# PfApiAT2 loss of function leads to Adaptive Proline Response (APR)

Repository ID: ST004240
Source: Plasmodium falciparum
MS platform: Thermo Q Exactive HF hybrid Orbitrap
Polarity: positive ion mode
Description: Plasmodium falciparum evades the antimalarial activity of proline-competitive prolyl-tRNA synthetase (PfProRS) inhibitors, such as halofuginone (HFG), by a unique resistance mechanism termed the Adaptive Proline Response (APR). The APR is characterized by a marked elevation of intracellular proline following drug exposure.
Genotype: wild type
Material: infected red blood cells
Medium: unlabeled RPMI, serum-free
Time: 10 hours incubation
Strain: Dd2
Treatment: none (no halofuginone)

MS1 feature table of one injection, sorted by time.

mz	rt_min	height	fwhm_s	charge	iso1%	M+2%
728.521	6.79	1.8e6	3	1	44	-
718.537	6.79	1.7e6	3	1	48	-
80.060	6.79	5.4e5	2	-	-	-
743.540	6.79	4.0e5	3	-	-	-
789.583	6.79	2.4e5	2	-	-	-
80.172	6.79	2.3e5	2	-	-	-
147.076	6.79	8.7e5	2	-	-	-
164.092	6.79	4.1e5	7	-	-	-
774.561	6.79	2.9e5	7	1	42	-
78.503	6.80	6.4e5	2	-	-	-
779.600	6.80	5.0e5	2	1	38	-
128.131	6.80	5.9e5	1	-	-	-
166.086	6.81	1.1e6	2	-	-	-
704.521	6.81	1.9e6	3	1	41	-
78.503	6.81	7.9e5	1	-	-	-
765.584	6.81	7.9e5	3	1	59	14
83.060	6.81	5.4e5	3	-	-	-
78.614	6.81	2.9e5	2	-	-	-
78.502	6.82	2.8e5	2	-	-	-
120.081	6.83	1.4e6	2	-	-	-
130.050	6.83	3.3e5	6	-	-	-
186.213	6.83	2.6e5	3	-	-	-
101.071	6.83	1.9e6	3	-	-	-
371.326	6.83	6.9e5	3	1	23	-
692.521	6.83	5.9e5	4	1	46	13
184.170	6.83	2.9e5	5	-	-	-
118.065	6.84	7.4e5	10	-	-	-
214.079	6.84	3.6e5	36	-	-	-
430.375	6.84	2.6e5	3	1	22	-
186.230	6.84	2.4e5	4	-	-	-
369.084	6.84	4.1e5	7	-	-	-
214.100	6.84	2.4e5	8	-	-	-
102.091	6.84	2.2e5	10	-	-	-
101.071	6.85	2.3e6	1	-	-	-
260.106	6.85	1.7e6	4	1	12	4
186.213	6.85	3.1e5	5	-	-	-
678.505	6.86	8.2e5	3	1	39	12
776.578	6.86	3.2e5	5	1	53	-
210.050	6.86	3.1e5	3	-	-	-
141.958	6.86	2.9e5	7	-	-	-
83.060	6.86	6.4e5	3	-	-	-
138.127	6.86	6.1e5	1	-	-	-
301.284	6.87	5.7e5	4	1	17	-
778.593	6.87	2.2e5	3	-	-	-
173.130	6.87	2.3e6	4	-	-	-
127.125	6.87	1.6e6	4	-	-	-
157.110	6.87	2.7e5	4	-	-	-
218.100	6.88	1.2e6	4	1	9	-
196.118	6.88	3.2e5	3	1	11	-
102.128	6.88	8.8e5	1	-	-	-
118.065	6.89	7.1e5	5	-	-	-
214.100	6.89	2.9e5	8	-	-	-
564.358	6.90	3.8e5	4	1	32	-
372.310	6.90	2.7e5	3	1	20	-
310.036	6.90	2.2e5	9	-	-	-
87.055	6.91	4.3e5	8	-	-	-
83.060	6.92	9.6e5	6	-	-	-
174.149	6.92	2.8e5	9	-	-	-
139.131	6.93	8.2e5	2	1	8	-
116.107	6.93	2.2e5	12	-	-	-
231.116	6.93	5.9e5	152	-	-	-
102.091	6.93	2.3e5	18	-	-	-
284.331	6.94	1.9e6	32	-	-	-
102.128	6.94	1.0e6	5	-	-	-
230.140	6.94	4.6e5	9	-	-	-
231.170	6.94	4.4e5	4	1	18	-
72.081	6.94	4.1e5	9	1	8	-
163.133	6.94	1.4e6	9	-	-	-
112.112	6.94	2.5e5	10	-	-	-
75.100	6.94	6.3e5	1	-	-	-
147.076	6.95	1.9e6	11	-	-	-
165.054	6.95	7.5e5	4	1	11	-
288.289	6.95	3.0e5	16	-	-	-
114.092	6.95	2.6e5	34	-	-	-
118.065	6.96	6.9e5	8	-	-	-
131.162	6.96	4.1e5	17	-	-	-
136.075	6.96	4.9e5	3	1	11	-
118.086	6.96	3.5e5	14	-	-	-
204.226	6.97	4.6e5	9	-	-	-
226.045	6.97	3.7e5	4	1	13	-
202.216	6.97	1.5e6	31	-	-	-
129.139	6.97	1.4e6	10	1	9	-
72.081	6.97	4.1e5	3	1	9	-
83.061	6.98	7.0e5	2	-	-	-
285.334	6.98	4.1e5	29	-	-	-
130.086	6.98	2.7e5	5	-	-	-
343.295	6.99	1.0e6	4	1	22	-
102.128	6.99	9.9e5	2	1	10	-
365.277	6.99	2.6e5	5	-	-	-
200.085	6.99	2.1e5	4	-	-	-
144.982	6.99	7.8e5	17	1	5	43
90.977	7.01	3.6e5	9	-	-	-
186.218	7.01	7.4e5	2	-	-	-
102.128	7.02	8.9e5	22	-	-	-
292.132	7.02	1.2e6	4	1	13	6
186.215	7.02	3.4e5	3	-	-	-
158.964	7.02	2.3e5	4	-	-	-
214.081	7.02	3.3e5	30	-	-	-
398.340	7.06	4.0e5	5	2	66	-
246.090	7.06	3.9e5	4	-	-	-
86.096	7.06	9.0e5	2	-	-	-
150.128	7.06	3.4e5	5	1	16	-
90.408	7.07	1.1e6	3	-	-	-
90.407	7.07	5.0e5	2	-	-	-
90.518	7.07	2.2e5	4	-	-	-
90.520	7.07	5.3e5	4	-	-	-
147.076	7.08	1.6e6	7	-	-	-
90.091	7.08	4.4e5	6	-	-	-
184.073	7.09	1.2e6	5	-	-	-
799.667	7.09	9.3e5	4	-	-	-
90.184	7.09	4.1e5	4	-	-	-
678.469	7.09	1.1e6	5	1	39	10
700.451	7.09	2.8e5	4	1	42	-
608.385	7.10	2.6e5	4	1	33	-
165.113	7.10	1.3e6	2	-	-	-
694.464	7.10	2.8e5	3	1	46	-
787.666	7.12	2.2e6	4	1	47	13
186.218	7.12	4.0e5	3	-	-	-
176.066	7.12	9.5e5	4	1	8	-
783.636	7.12	4.3e5	4	1	63	-
676.453	7.12	4.0e5	4	1	40	-
186.214	7.13	2.5e5	4	-	-	-
129.139	7.14	7.9e5	1	-	-	-
192.159	7.14	9.1e5	5	1	12	-
163.133	7.15	1.4e6	6	-	-	-
186.214	7.15	3.0e5	2	-	-	-
118.065	7.15	6.7e5	8	-	-	-
759.635	7.15	5.5e5	4	1	52	15
90.977	7.15	3.8e5	7	-	-	-
158.964	7.15	2.8e5	3	-	-	-
664.454	7.16	2.7e5	4	-	-	-
186.230	7.17	2.6e5	5	-	-	-
214.100	7.17	2.3e5	5	-	-	-
129.139	7.18	9.4e5	2	1	8	-
757.620	7.18	8.8e5	4	1	42	-
733.617	7.18	6.2e5	7	1	51	10
118.123	7.18	4.3e5	15	-	-	-
90.977	7.18	3.7e5	1	-	-	-
133.032	7.18	3.3e5	2	-	-	-
83.060	7.18	5.9e5	3	1	6	-
112.112	7.18	2.2e5	11	-	-	-
150.058	7.19	1.3e6	5	1	7	-
186.214	7.19	3.1e5	2	-	-	-
666.433	7.20	6.0e5	4	1	40	10
129.139	7.21	8.7e5	2	-	-	-
133.032	7.21	4.4e5	3	-	-	-
72.081	7.21	3.1e5	9	-	-	-
186.230	7.21	2.3e5	3	-	-	-
214.100	7.21	2.2e5	3	-	-	-
75.100	7.21	1.8e6	4	-	-	-
124.087	7.23	8.5e5	7	-	-	-
129.139	7.23	7.2e5	5	-	-	-
118.065	7.23	6.1e5	11	-	-	-
672.420	7.23	3.8e5	5	1	41	-
75.100	7.23	1.3e6	3	-	-	-
753.586	7.23	6.1e5	4	-	-	-
751.570	7.24	4.1e5	4	1	50	-
729.589	7.25	2.2e6	4	1	49	-
706.589	7.25	1.2e6	6	1	22	4
176.066	7.25	8.0e5	4	1	7	-
104.107	7.25	4.8e5	1	-	-	-
247.166	7.25	3.2e5	14	-	-	-
122.081	7.25	3.1e5	21	-	-	-
186.215	7.25	2.7e5	4	-	-	-
754.589	7.25	2.5e5	4	-	-	-
83.060	7.25	4.6e5	2	-	-	-
728.570	7.25	2.7e5	9	-	-	-
163.133	7.26	1.2e6	11	-	-	-
278.116	7.26	2.7e5	4	-	-	-
78.172	7.27	2.7e5	2	-	-	-
260.124	7.27	5.3e5	4	1	13	-
214.100	7.27	2.2e5	6	-	-	-
118.086	7.27	4.2e5	13	-	-	-
166.117	7.27	3.7e5	12	-	-	-
717.589	7.28	1.2e6	4	1	43	12
739.571	7.28	2.8e5	4	1	47	13
192.159	7.28	2.6e5	4	-	-	-
715.573	7.28	2.2e5	4	1	41	-
78.285	7.28	6.9e5	1	-	-	-
83.060	7.29	4.8e5	1	-	-	-
741.528	7.29	3.0e5	3	1	40	-
164.092	7.29	2.4e5	2	-	-	-
141.958	7.29	2.9e5	2	-	-	-
86.096	7.30	1.4e6	2	-	-	-
104.107	7.30	1.2e6	2	-	-	-
636.422	7.30	3.9e5	4	1	35	-
182.985	7.30	3.1e5	3	-	-	-
520.508	7.30	2.4e5	2	1	26	-
184.073	7.30	2.0e6	4	1	5	-
78.172	7.30	1.1e6	2	-	-	-
78.285	7.30	1.1e6	2	-	-	-
343.285	7.30	7.6e5	5	2	54	-
726.057	7.30	6.2e5	4	1	25	-
80.616	7.30	6.0e5	3	-	-	-
78.284	7.30	4.6e5	2	-	-	-
80.615	7.30	2.4e5	2	-	-	-
794.044	7.30	2.2e5	2	1	30	-
186.213	7.30	2.2e5	4	-	-	-
83.060	7.31	3.9e5	6	-	-	-
677.557	7.31	2.1e5	4	1	44	-
80.728	7.31	2.3e5	4	-	-	-
442.260	7.33	3.1e5	4	1	23	-
689.557	7.34	2.0e6	3	1	41	9
723.539	7.34	1.7e6	5	1	44	-
104.107	7.34	1.2e6	3	1	6	-
80.948	7.34	5.3e5	3	-	-	-
791.527	7.35	4.8e5	4	1	51	-
216.922	7.35	7.8e5	3	-	-	-
675.542	7.35	6.2e5	3	1	43	-
711.539	7.35	1.5e6	3	1	49	10
248.147	7.35	2.4e5	4	-	-	-
123.092	7.36	7.1e5	3	-	-	-
779.526	7.36	5.2e5	3	1	40	-
247.144	7.37	1.4e6	3	-	-	-
697.524	7.37	1.7e6	3	1	53	9
188.070	7.37	2.6e5	4	-	-	-
772.853	7.38	3.4e5	7	-	-	-
765.511	7.38	6.0e5	3	1	47	-
337.113	7.38	2.3e5	3	-	-	-
185.115	7.39	1.5e6	10	-	-	-
635.878	7.39	1.3e6	7	1	40	-
771.350	7.39	6.0e5	6	-	-	-
277.098	7.39	5.9e5	7	-	-	-
70.540	7.39	4.7e5	7	-	-	-
232.115	7.39	4.1e5	3	-	-	-
78.095	7.39	3.6e5	7	-	-	-
218.151	7.39	2.3e5	6	-	-	-
132.003	7.39	6.1e5	8	-	-	-
737.357	7.39	5.9e5	5	-	-	-
123.092	7.39	3.5e5	1	-	-	-
567.891	7.40	1.6e6	7	-	-	-
771.852	7.40	1.2e6	6	-	-	-
668.869	7.40	8.4e5	6	1	18	-
364.930	7.40	8.7e5	7	-	-	-
93.203	7.40	2.6e5	6	-	-	-
296.943	7.40	2.4e5	5	-	-	-
736.856	7.41	1.8e6	6	1	16	-
499.904	7.41	1.7e6	7	1	41	-
295.941	7.41	5.4e5	8	-	-	-
703.363	7.41	4.7e5	5	-	-	-
160.968	7.41	7.4e5	8	-	-	-
158.971	7.41	5.7e5	7	-	-	-
85.649	7.41	3.3e5	7	-	-	-
304.058	7.41	3.1e5	7	-	-	-
188.089	7.41	2.8e5	5	-	-	-
100.757	7.41	2.1e5	5	-	-	-
363.929	7.42	2.0e6	7	-	-	-
226.963	7.42	1.4e6	7	-	-	-
159.967	7.43	2.0e6	8	-	-	-
568.892	7.43	6.0e5	7	-	-	-
226.966	7.43	5.8e5	7	-	-	-
226.933	7.43	4.6e5	7	-	-	-
362.902	7.43	2.7e5	7	-	-	-
362.916	7.44	3.7e5	2	-	-	-
90.973	7.44	2.9e5	2	-	-	-
226.942	7.45	2.2e6	7	-	-	-
90.974	7.45	7.6e5	3	-	-	-
158.958	7.45	7.1e5	3	-	-	-
158.958	7.45	6.1e5	5	-	-	-
430.901	7.45	4.0e5	2	-	-	-
226.930	7.45	3.4e5	4	-	-	-
90.980	7.45	4.1e5	7	-	-	-
158.973	7.45	2.3e5	7	-	-	-
669.370	7.46	2.3e5	7	-	-	-
362.916	7.46	3.8e5	2	-	-	-
216.922	7.48	7.0e5	6	-	-	-
420.884	7.48	2.6e5	1	-	-	-
218.919	7.48	2.3e5	6	-	-	-
146.165	7.49	1.6e6	9	1	11	-
111.092	7.49	2.4e5	3	-	-	-
118.086	7.49	2.2e5	2	-	-	-
186.212	7.49	2.5e5	2	-	-	-
72.081	7.50	5.0e5	2	-	-	-
186.230	7.51	2.5e5	2	-	-	-
305.108	7.51	2.3e5	3	-	-	-
283.126	7.51	5.1e5	3	1	13	-
261.144	7.52	9.2e5	3	1	14	-
118.086	7.52	9.3e5	2	-	-	-
142.948	7.52	8.0e5	2	-	-	-
181.025	7.52	3.3e5	3	-	-	-
202.180	7.52	2.7e5	4	1	17	-
75.100	7.53	5.2e5	5	-	-	-
80.131	7.53	1.1e6	1	-	-	-
83.060	7.53	7.0e5	4	-	-	-
217.107	7.53	2.2e5	6	-	-	-
145.108	7.54	2.9e5	4	-	-	-
332.121	7.54	2.2e5	3	-	-	-
310.139	7.54	2.8e5	3	-	-	-
118.065	7.55	6.8e5	9	-	-	-
233.113	7.55	3.8e5	3	1	10	-
291.092	7.55	3.2e5	4	1	14	-
162.050	7.55	2.3e6	3	1	7	-
247.128	7.55	1.3e6	4	1	14	-
186.213	7.55	3.1e5	6	-	-	-
390.873	7.55	2.3e5	4	-	-	-
298.024	7.56	7.1e5	4	1	9	-
269.110	7.56	5.9e5	4	1	12	-
186.229	7.56	2.9e5	8	-	-	-
306.075	7.57	1.9e6	3	1	8	-
229.154	7.57	6.4e5	3	1	13	-
238.087	7.57	3.2e5	3	-	-	-
125.130	7.57	2.7e5	4	-	-	-
173.021	7.57	2.2e5	5	-	-	-
322.886	7.58	5.5e5	7	-	-	-
104.107	7.58	4.7e5	7	-	-	-
157.097	7.58	3.1e5	4	-	-	-
195.003	7.58	2.3e5	4	-	-	-
728.407	7.58	2.3e5	2	1	34	-
254.899	7.59	7.9e5	6	-	-	-
300.904	7.59	5.1e5	6	-	-	-
172.094	7.59	3.2e5	8	-	-	-
385.198	7.59	2.9e5	2	-	-	-
232.917	7.59	1.7e6	6	-	-	-
137.046	7.59	4.9e5	5	-	-	-
147.076	7.59	3.4e5	9	-	-	-
214.079	7.59	3.0e5	18	-	-	-
393.018	7.59	2.4e5	4	-	-	-
349.054	7.60	6.1e5	6	1	11	-
371.036	7.60	5.2e5	5	1	15	-
309.214	7.60	2.7e5	2	-	-	-
508.376	7.60	2.3e5	3	1	23	-
306.870	7.60	3.8e5	5	-	-	-
144.982	7.61	1.6e6	7	-	-	-
83.060	7.61	8.1e5	4	-	-	-
230.140	7.61	4.0e5	12	-	-	-
374.857	7.61	3.3e5	5	-	-	-
104.071	7.61	1.0e6	1	-	-	-
72.081	7.61	6.0e5	3	-	-	-
101.071	7.61	2.2e5	12	-	-	-
132.102	7.62	4.3e5	14	-	-	-
86.060	7.62	3.8e5	2	-	-	-
352.876	7.62	2.3e5	5	-	-	-
186.230	7.62	4.1e5	7	-	-	-
404.847	7.62	3.2e5	4	-	-	-
244.896	7.62	2.6e5	5	-	-	-
183.975	7.62	2.5e5	5	-	-	-
262.906	7.63	2.4e6	4	-	-	-
124.087	7.63	7.1e5	13	1	7	-
134.117	7.63	2.2e5	5	-	-	-
144.982	7.63	2.0e6	6	1	5	44
284.888	7.63	9.7e5	5	-	-	-
83.060	7.63	8.3e5	3	-	-	-
189.123	7.63	7.0e5	3	1	12	-
216.922	7.63	3.4e5	1	-	-	-
430.913	7.63	3.4e5	1	-	-	-
181.026	7.63	3.3e5	2	-	-	-
288.289	7.63	2.9e5	7	1	23	-
90.091	7.63	2.6e5	12	-	-	-
150.112	7.63	2.6e5	9	-	-	-
284.331	7.64	1.7e6	36	1	19	-
202.216	7.64	1.6e6	13	-	-	-
146.165	7.64	8.8e5	7	-	-	-
124.938	7.64	8.2e5	6	-	-	-
382.865	7.64	8.0e5	4	-	-	-
186.213	7.64	3.6e5	10	-	-	-
199.144	7.64	2.5e5	4	-	-	-
80.948	7.64	2.2e5	1	-	-	-
110.097	7.65	2.2e5	4	-	-	-
118.065	7.65	7.1e5	12	-	-	-
72.081	7.65	3.6e5	2	-	-	-
118.123	7.65	1.3e6	10	1	7	-
107.070	7.65	2.9e5	17	-	-	-
121.966	7.65	2.3e5	8	-	-	-
215.089	7.65	2.1e5	14	-	-	-
102.128	7.67	1.6e6	5	-	-	-
122.925	7.67	4.9e5	1	-	-	-
494.360	7.67	2.9e5	4	1	27	-
398.839	7.67	2.4e5	2	-	-	-
229.154	7.67	2.3e5	4	-	-	-
148.034	7.67	8.2e5	2	1	7	-
278.880	7.67	6.4e5	3	-	-	-
214.100	7.67	3.0e5	12	-	-	-
300.862	7.67	2.9e5	3	-	-	-
106.086	7.67	2.7e5	3	-	-	-
514.306	7.67	2.6e5	3	1	34	-
76.076	7.67	2.3e5	9	-	-	-
174.896	7.68	1.7e6	1	-	-	-
552.262	7.68	5.8e5	2	1	25	29
532.316	7.68	4.6e5	2	1	22	-
544.338	7.68	2.4e5	2	1	30	-
560.310	7.69	1.1e6	2	1	31	4
248.891	7.69	4.4e5	3	-	-	-
174.938	7.69	3.2e5	3	-	-	-
179.982	7.69	1.1e6	2	1	5	14
242.925	7.69	9.6e5	3	-	-	-
164.008	7.69	6.4e5	2	-	-	-
522.355	7.69	5.6e5	3	1	35	-
186.213	7.69	3.3e5	7	-	-	-
192.024	7.69	2.8e5	3	-	-	-
316.836	7.69	2.6e5	2	-	-	-
158.922	7.69	2.1e6	3	-	-	-
264.865	7.69	5.4e5	2	-	-	-
106.951	7.69	4.8e5	5	-	-	-
186.215	7.69	3.9e5	3	-	-	-
294.854	7.69	3.5e5	2	-	-	-
332.852	7.69	2.2e5	2	-	-	-
518.300	7.70	9.8e5	3	1	28	8
198.876	7.70	5.8e5	3	-	-	-
480.344	7.70	5.1e5	4	1	26	-
348.826	7.70	3.0e5	2	-	-	-
